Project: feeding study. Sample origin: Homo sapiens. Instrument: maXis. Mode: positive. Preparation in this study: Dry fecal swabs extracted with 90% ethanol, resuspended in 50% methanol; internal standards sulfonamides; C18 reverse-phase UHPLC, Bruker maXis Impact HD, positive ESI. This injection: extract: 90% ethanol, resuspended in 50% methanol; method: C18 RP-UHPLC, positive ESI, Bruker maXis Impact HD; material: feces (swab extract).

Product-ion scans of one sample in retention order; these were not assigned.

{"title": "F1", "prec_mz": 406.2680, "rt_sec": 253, "ms2": [[73.0326, 30], [80.0591, 15], [87.0486, 12], [89.0645, 100], [90.0673, 5], [102.0731, 21], [124.0863, 13], [133.0924, 65], [177.1201, 10], [184.0850, 12], [229.1084, 6]]}

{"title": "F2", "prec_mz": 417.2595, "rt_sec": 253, "ms2": [[73.0327, 10], [80.0590, 5], [87.0485, 11], [89.0644, 100], [90.0675, 5], [102.0728, 10], [124.0869, 6], [131.0772, 7], [133.0924, 91], [134.0961, 5], [144.0836, 10], [177.1207, 38], [221.1489, 9], [331.1885, 5]]}

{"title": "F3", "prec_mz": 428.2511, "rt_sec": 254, "ms2": [[89.0645, 11], [133.0924, 11], [134.0948, 1], [144.0838, 4], [145.0243, 1], [166.0975, 1], [174.0797, 1], [177.1208, 8], [189.0526, 2], [196.0955, 2], [199.1037, 1], [207.0643, 2], [218.1082, 1], [221.1486, 2], [233.0811, 3], [240.1220, 1], [251.0915, 2], [262.1379, 1], [277.1099, 3], [321.1405, 1], [331.1912, 1], [403.2287, 2], [403.7302, 1], [419.2464, 1], [425.2419, 8], [425.7438, 9], [426.2436, 2], [428.2509, 100]]}

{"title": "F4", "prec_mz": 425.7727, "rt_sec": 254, "ms2": [[87.0487, 8], [89.0646, 97], [102.0725, 14], [103.0455, 7], [124.0857, 8], [133.0923, 100], [144.0837, 17], [163.0370, 8], [166.0971, 8], [174.0816, 9], [177.1205, 47], [189.0537, 7], [196.0968, 12], [207.0647, 10], [218.1102, 19], [221.1475, 12], [233.0806, 23], [240.1205, 18], [251.0927, 22], [262.1373, 10], [277.1086, 22], [284.1513, 6], [301.1354, 6], [303.1307, 8], [321.1400, 10], [403.2265, 24], [403.7272, 12], [419.2440, 8]]}

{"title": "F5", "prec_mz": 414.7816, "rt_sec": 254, "ms2": [[73.0320, 7], [80.0592, 8], [87.0483, 8], [89.0645, 100], [90.0669, 4], [102.0721, 12], [103.0446, 7], [123.0480, 5], [124.0860, 10], [131.0767, 4], [133.0925, 81], [134.0950, 4], [144.0831, 7], [177.1213, 32], [209.0898, 11], [221.1480, 4], [255.1304, 5]]}

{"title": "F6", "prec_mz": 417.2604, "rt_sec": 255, "ms2": [[73.0330, 12], [87.0494, 7], [89.0648, 100], [90.0690, 7], [102.0733, 9], [124.0853, 15], [128.1133, 12], [133.0929, 81], [134.0980, 6], [137.0643, 6], [144.0850, 5], [177.1213, 35], [180.0895, 4], [181.0905, 4], [186.1225, 6], [192.0896, 6], [193.0946, 7], [209.0913, 4], [221.1458, 6], [233.0893, 12], [235.1909, 7], [292.1341, 5], [391.2090, 5]]}

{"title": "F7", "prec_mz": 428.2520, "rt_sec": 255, "ms2": [[73.0323, 15], [80.0592, 11], [87.0497, 5], [89.0646, 62], [102.0732, 14], [124.0871, 18], [131.0755, 5], [133.0927, 67], [134.0951, 6], [144.0837, 4], [146.1023, 4], [155.1071, 3], [173.0894, 3], [177.1215, 22], [221.1485, 3], [240.1217, 5], [251.0907, 3], [277.1108, 3], [300.1521, 5], [301.1348, 7], [425.2420, 9], [425.7422, 8], [426.2451, 4], [428.2511, 100]]}

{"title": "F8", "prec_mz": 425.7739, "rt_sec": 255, "ms2": [[73.0325, 20], [80.0589, 12], [87.0489, 11], [89.0645, 100], [90.0682, 4], [102.0728, 32], [111.0793, 5], [124.0867, 18], [131.0778, 5], [133.0923, 94], [134.0960, 6], [155.1074, 5], [173.0860, 5], [177.1207, 28], [300.1497, 9], [301.1356, 10]]}

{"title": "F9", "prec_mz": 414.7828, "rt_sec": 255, "ms2": [[192.0904, 100], [193.0940, 15], [194.1056, 16], [220.0866, 22], [237.1140, 16]]}

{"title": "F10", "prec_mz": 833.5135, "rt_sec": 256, "ms2": [[133.0941, 3], [194.1058, 1], [213.1347, 1], [220.0863, 2], [237.1139, 3], [238.1138, 1], [293.1228, 1], [300.1488, 1], [301.1157, 1], [303.1276, 1], [304.1288, 1], [319.1845, 1], [341.1696, 1], [395.1442, 2], [413.1548, 2], [418.2090, 1], [423.1252, 1], [425.2403, 1], [435.1391, 4], [436.1376, 1], [447.7611, 1], [579.2938, 1], [579.3748, 2], [580.2925, 1], [581.3414, 1], [582.3862, 1], [629.3530, 1], [833.5134, 100]]}

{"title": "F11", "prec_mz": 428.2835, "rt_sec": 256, "ms2": [[73.0327, 36], [80.0592, 18], [87.0490, 11], [89.0648, 100], [90.0685, 5], [102.0731, 26], [111.0789, 5], [124.0872, 16], [133.0928, 70], [146.1012, 5], [177.1211, 19], [192.0907, 9]]}

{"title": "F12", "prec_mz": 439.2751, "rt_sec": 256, "ms2": [[73.0329, 7], [80.0598, 7], [87.0489, 10], [89.0648, 95], [102.0733, 14], [124.0880, 8], [131.0773, 6], [133.0926, 100], [134.0968, 8], [144.0836, 11], [166.0987, 5], [177.1212, 44], [178.1264, 4], [221.1494, 11], [435.2403, 5]]}

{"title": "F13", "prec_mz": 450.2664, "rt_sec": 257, "ms2": [[87.0495, 1], [89.0649, 11], [133.0929, 12], [134.0975, 1], [144.0840, 4], [145.0242, 1], [166.0977, 2], [174.0808, 1], [177.1215, 7], [189.0525, 1], [196.0963, 1], [207.0634, 1], [218.1098, 1], [221.1494, 2], [233.0824, 2], [240.1239, 1], [251.0940, 2], [262.1390, 1], [277.1099, 2], [321.1429, 1], [347.1858, 1], [425.2423, 2], [425.7466, 1], [435.2406, 1], [447.2577, 13], [447.7585, 8], [448.2609, 3], [450.2663, 100]]}

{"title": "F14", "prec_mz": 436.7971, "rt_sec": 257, "ms2": [[73.0328, 11], [80.0591, 4], [87.0494, 8], [89.0647, 100], [102.0727, 14], [124.0862, 12], [131.0777, 5], [133.0928, 91], [134.0962, 6], [144.0840, 8], [155.1066, 5], [157.0190, 7], [166.0966, 6], [177.1210, 41], [192.0910, 7], [221.1488, 6], [259.0982, 27], [301.1103, 67], [302.1142, 9], [331.1224, 17], [389.1300, 9], [399.1160, 6], [417.1289, 6], [435.1380, 41], [435.2404, 5]]}

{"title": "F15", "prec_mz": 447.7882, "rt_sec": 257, "ms2": [[87.0489, 11], [89.0646, 86], [102.0734, 11], [103.0442, 10], [124.0867, 6], [131.0769, 7], [133.0927, 100], [134.0969, 8], [144.0841, 21], [166.0983, 11], [177.1214, 57], [178.1261, 7], [189.0558, 5], [196.0969, 11], [218.1094, 10], [221.1491, 11], [233.0831, 17], [240.1235, 9], [251.0936, 13], [262.1367, 6], [277.1122, 12], [284.1517, 6], [321.1393, 8], [425.2421, 13], [435.2420, 6]]}

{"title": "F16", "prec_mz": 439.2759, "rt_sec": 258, "ms2": [[73.0341, 9], [80.0596, 9], [87.0491, 17], [89.0652, 100], [102.0729, 8], [124.0861, 11], [131.0761, 7], [133.0933, 94], [134.0976, 5], [137.0652, 5], [144.0846, 18], [146.1026, 4], [166.0972, 7], [175.1041, 4], [177.1222, 53], [180.1127, 18], [221.1500, 8], [222.0673, 5], [419.2417, 5], [435.2407, 6], [437.2681, 10]]}

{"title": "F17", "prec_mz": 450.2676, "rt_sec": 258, "ms2": [[73.0332, 20], [80.0593, 16], [87.0489, 13], [89.0648, 91], [90.0689, 5], [102.0734, 30], [111.0786, 4], [124.0872, 24], [133.0930, 100], [134.0972, 7], [146.1016, 7], [155.1078, 5], [177.1218, 26], [221.1498, 4], [447.2575, 9], [447.7614, 4], [450.2669, 54]]}

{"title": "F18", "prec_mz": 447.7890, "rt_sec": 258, "ms2": [[73.0329, 26], [80.0592, 18], [87.0492, 10], [89.0649, 100], [102.0731, 31], [124.0874, 22], [131.0779, 6], [133.0931, 90], [146.1013, 6], [177.1213, 22]]}

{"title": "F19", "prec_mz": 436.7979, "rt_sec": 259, "ms2": [[86.1023, 7], [89.0647, 100], [102.0735, 31], [103.0446, 15], [112.1205, 9], [124.0866, 19], [131.0793, 10], [133.0932, 98], [144.0854, 17], [159.1228, 7], [177.1210, 27], [180.1094, 13], [183.0836, 9], [191.1206, 7], [195.1304, 7], [209.0932, 9], [211.1562, 12], [257.1602, 11], [259.0974, 31], [260.0987, 10], [287.1554, 9], [301.1110, 69], [321.1429, 7], [331.1258, 14], [332.1234, 7], [435.1411, 44], [435.2401, 12], [435.2774, 9]]}

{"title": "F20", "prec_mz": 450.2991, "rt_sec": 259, "ms2": [[73.0332, 23], [80.0592, 15], [87.0495, 13], [89.0649, 100], [90.0690, 7], [102.0735, 25], [111.0794, 5], [124.0878, 18], [133.0932, 81], [134.0972, 6], [146.1019, 6], [177.1219, 23]]}

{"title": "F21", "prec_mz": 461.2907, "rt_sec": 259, "ms2": [[73.0328, 6], [80.0592, 7], [87.0492, 8], [89.0649, 87], [102.0734, 13], [124.0874, 11], [133.0934, 100], [134.0960, 6], [144.0847, 16], [166.0986, 4], [177.1216, 45], [178.1253, 5], [221.1510, 12]]}

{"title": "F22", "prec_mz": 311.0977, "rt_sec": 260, "ms2": [[92.0548, 18], [108.0504, 39], [154.0695, 11], [155.0770, 6], [156.0199, 35], [156.0853, 100], [157.0878, 6], [173.0676, 9], [218.0350, 9], [230.0926, 5], [245.1166, 13], [311.0976, 16]]}

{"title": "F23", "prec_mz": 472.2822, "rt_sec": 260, "ms2": [[87.0494, 1], [89.0651, 9], [133.0934, 10], [134.0970, 1], [144.0852, 3], [166.0984, 2], [177.1218, 6], [188.1120, 1], [218.1109, 1], [221.1503, 2], [233.0819, 2], [240.1234, 1], [251.0944, 1], [277.1108, 2], [285.1744, 1], [286.1778, 1], [321.1418, 1], [344.1903, 3], [345.1941, 6], [346.1987, 1], [355.2822, 1], [419.2468, 1], [447.2610, 1], [447.7611, 1], [469.2734, 11], [469.7740, 6], [470.2774, 2], [472.2818, 100]]}

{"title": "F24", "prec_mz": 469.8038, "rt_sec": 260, "ms2": [[89.0652, 24], [133.0935, 34], [144.0849, 8], [166.0979, 6], [177.1219, 19], [221.1501, 6], [271.1576, 4], [285.1747, 19], [343.1830, 17], [344.1917, 100], [345.1949, 18], [468.2732, 9]]}

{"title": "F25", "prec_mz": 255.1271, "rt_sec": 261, "ms2": [[180.0908, 59], [181.0939, 8], [192.0917, 5], [193.0991, 9], [194.1073, 100], [195.1107, 12]]}

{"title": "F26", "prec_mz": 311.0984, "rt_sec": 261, "ms2": [[92.0554, 18], [108.0508, 42], [154.0695, 11], [155.0772, 6], [156.0199, 35], [156.0856, 100], [157.0891, 6], [173.0684, 11], [218.0355, 11], [230.0921, 5], [245.1168, 13], [270.0735, 5], [311.0986, 16]]}

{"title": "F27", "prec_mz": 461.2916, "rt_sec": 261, "ms2": [[73.0319, 7], [80.0608, 5], [87.0502, 11], [89.0652, 49], [90.0685, 6], [102.0733, 8], [124.0860, 7], [131.0778, 7], [133.0943, 100], [144.0850, 10], [155.1083, 5], [166.0993, 5], [169.0954, 7], [177.1220, 28], [178.1234, 5], [180.1095, 11], [181.0936, 5], [182.1284, 5], [197.0917, 5], [221.1501, 7], [237.0565, 12], [243.1322, 5], [249.0772, 6], [265.0882, 25], [277.1128, 13], [289.0737, 7], [305.1713, 5], [435.2428, 4]]}

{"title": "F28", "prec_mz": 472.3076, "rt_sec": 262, "ms2": [[73.0333, 20], [80.0596, 15], [87.0498, 13], [89.0652, 97], [90.0689, 6], [102.0735, 33], [111.0788, 5], [124.0876, 23], [131.0776, 5], [133.0935, 100], [134.0966, 7], [146.1019, 8], [155.1080, 4], [177.1221, 27], [221.1511, 4], [344.1898, 11], [345.1955, 19], [346.1989, 4], [469.2733, 6]]}

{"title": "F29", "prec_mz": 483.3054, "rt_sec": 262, "ms2": [[73.0331, 7], [80.0599, 6], [87.0493, 7], [89.0652, 87], [90.0686, 5], [102.0736, 12], [124.0877, 10], [131.0777, 5], [133.0934, 100], [134.0970, 7], [144.0849, 17], [166.0993, 7], [177.1221, 53], [178.1257, 5], [221.1507, 12]]}

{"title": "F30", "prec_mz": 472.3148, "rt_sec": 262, "ms2": [[73.0331, 29], [80.0599, 18], [87.0497, 11], [89.0653, 100], [90.0684, 4], [102.0734, 29], [124.0875, 15], [131.0773, 4], [133.0937, 83], [146.1020, 8], [155.1071, 5], [177.1224, 21], [285.1766, 9], [286.1795, 16], [343.1833, 5], [344.1913, 31], [345.1953, 51], [346.1993, 12], [469.2769, 6]]}
